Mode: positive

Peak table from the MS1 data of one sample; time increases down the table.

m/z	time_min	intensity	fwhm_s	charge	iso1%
566.569	16.98	2.4e1	5	-	-
488.368	16.98	8.1e0	5	-	-
175.150	16.99	2.5e1	3	-	-
390.285	16.99	8.1e0	4	-	-
620.619	17.00	2.4e1	3	-	-
609.620	17.00	1.6e1	3	-	-
593.442	17.01	2.1e1	5	-	-
294.178	17.01	1.8e1	5	-	-
560.498	17.01	1.2e1	4	-	-
105.960	17.01	7.1e0	5	-	-
399.309	17.02	3.5e1	4	-	-
182.191	17.03	2.8e1	6	-	-
538.521	17.03	2.3e1	4	-	-
579.577	17.04	1.7e1	5	-	-
532.494	17.04	1.5e1	3	-	-
147.935	17.04	1.4e1	3	-	-
648.643	17.05	2.3e1	4	-	-
598.621	17.05	1.4e1	3	-	-
359.238	17.05	1.3e1	4	-	-
136.026	17.05	1.0e1	7	-	-
613.543	17.05	1.0e1	6	-	-
928.219	17.05	8.1e0	4	-	-
576.551	17.06	2.7e1	5	-	-
484.474	17.06	1.1e1	5	-	-
170.098	17.06	1.0e1	7	-	-
112.019	17.06	1.0e1	5	-	-
646.628	17.06	3.4e1	8	-	-
578.566	17.06	3.3e1	4	-	-
215.125	17.06	2.2e1	6	-	-
102.085	17.06	2.1e1	3	-	-
694.706	17.06	1.4e1	4	-	-
598.509	17.06	1.1e1	4	-	-
478.427	17.06	8.1e0	3	-	-
608.616	17.07	3.6e1	3	-	-
630.595	17.07	3.2e1	10	-	-
590.568	17.07	3.1e1	6	-	-
510.479	17.07	2.2e1	10	-	-
628.576	17.07	2.1e1	8	-	-
595.606	17.07	1.8e1	7	-	-
171.148	17.07	1.1e1	7	-	-
